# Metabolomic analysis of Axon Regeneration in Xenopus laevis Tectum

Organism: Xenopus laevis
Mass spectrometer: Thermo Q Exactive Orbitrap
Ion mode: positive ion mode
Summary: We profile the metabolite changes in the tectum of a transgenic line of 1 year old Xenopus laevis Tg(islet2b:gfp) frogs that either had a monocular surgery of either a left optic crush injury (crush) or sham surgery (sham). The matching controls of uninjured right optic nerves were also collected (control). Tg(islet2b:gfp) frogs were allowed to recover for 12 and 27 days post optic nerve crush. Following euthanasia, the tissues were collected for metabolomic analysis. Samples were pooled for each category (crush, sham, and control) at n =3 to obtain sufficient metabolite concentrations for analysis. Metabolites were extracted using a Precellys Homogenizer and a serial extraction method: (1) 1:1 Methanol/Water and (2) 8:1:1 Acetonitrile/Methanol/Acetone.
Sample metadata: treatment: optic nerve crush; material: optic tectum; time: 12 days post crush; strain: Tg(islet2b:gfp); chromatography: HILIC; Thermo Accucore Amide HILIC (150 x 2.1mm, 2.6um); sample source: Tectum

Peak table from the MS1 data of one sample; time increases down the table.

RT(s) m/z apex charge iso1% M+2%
69 635.411 1.7e5 - - -
69 385.291 1.7e5 - - -
69 461.347 1.7e5 - - -
69 519.328 1.7e5 - - -
69 615.326 1.7e5 - - -
69 459.307 1.7e5 - - -
69 368.424 1.7e5 - - -
69 391.192 1.7e5 - - -
69 561.396 1.6e5 - - -
69 461.285 1.6e5 - - -
69 333.151 1.6e5 - - -
69 91.054 1.6e5 - - -
69 81.045 1.6e5 - - -
69 796.540 1.6e5 1 59 -
69 499.221 1.6e5 - - -
69 258.278 1.6e5 - - -
69 475.302 1.6e5 - - -
69 123.079 1.6e5 - - -
69 411.161 1.5e5 - - -
69 251.185 1.5e5 - - -
69 505.312 1.5e5 - - -
69 575.411 1.5e5 - - -
69 659.352 1.5e5 - - -
69 331.208 1.5e5 - - -
69 374.341 1.4e5 - - -
69 444.307 1.4e5 - - -
69 516.294 1.4e5 - - -
69 195.149 1.4e5 - - -
69 327.072 1.4e5 - - -
69 547.380 1.4e5 - - -
69 481.261 1.4e5 - - -
69 669.417 1.4e5 - - -
69 563.354 1.4e5 - - -
69 679.438 1.3e5 - - -
69 319.172 1.3e5 - - -
69 270.315 1.3e5 - - -
69 221.074 1.3e5 - - -
69 434.265 1.3e5 - - -
69 127.123 1.3e5 - - -
69 433.283 1.3e5 - - -
79 620.435 1.6e6 1 33 -
79 346.309 1.6e6 1 21 -
79 576.409 1.6e6 1 33 4
79 118.086 1.5e6 - - -
79 283.174 1.5e6 1 15 -
79 125.107 1.4e6 - - -
79 488.357 1.4e6 1 25 -
79 228.268 1.3e6 - - -
79 273.167 1.3e6 - - -
79 398.240 1.3e6 - - -
79 597.338 1.2e6 1 35 -
79 421.316 1.2e6 1 30 -
79 240.180 1.2e6 1 9 -
79 81.045 1.1e6 - - -
79 610.370 1.1e6 1 28 27
79 453.208 1.1e6 1 20 -
79 118.123 1.1e6 - - -
79 141.138 1.1e6 - - -
79 493.312 1.0e6 1 29 -
79 641.364 1.0e6 1 27 -
79 144.982 1.0e6 - - -
79 553.312 1.0e6 1 33 -
79 296.294 1.0e6 - - -
79 326.377 1.0e6 - - -
79 318.278 1.0e6 1 16 -
79 139.123 9.9e5 - - -
79 664.461 9.8e5 1 38 -
79 430.242 9.7e5 1 27 72
79 123.079 9.4e5 - - -
79 526.430 9.2e5 1 28 -
79 566.344 9.2e5 1 41 42
79 587.273 9.1e5 1 29 30
79 106.046 9.0e5 - - -
79 87.100 9.0e5 - - -
79 203.175 8.9e5 - - -
79 631.299 8.6e5 1 24 41
79 512.414 8.6e5 1 24 -
79 522.318 8.6e5 1 29 30
79 698.422 8.4e5 1 28 21
79 132.102 8.3e5 - - -
79 100.112 8.3e5 - - -
79 312.289 8.3e5 - - -
79 438.378 8.2e5 - - -
79 116.107 8.2e5 - - -
79 482.404 8.1e5 1 27 -
79 314.304 8.1e5 - - -
79 654.396 8.0e5 1 37 39
79 444.330 8.0e5 1 26 -
79 270.278 7.8e5 - - -
79 402.232 7.8e5 - - -
79 446.258 7.8e5 1 20 -
79 537.338 7.8e5 1 26 -
79 468.388 7.6e5 1 31 -
79 556.440 7.6e5 - - -
79 685.391 7.6e5 1 43 -
79 509.286 7.4e5 - - -
79 324.150 7.3e5 1 11 -
79 570.456 7.2e5 - - -
79 449.286 7.2e5 - - -
79 490.284 7.2e5 1 22 -
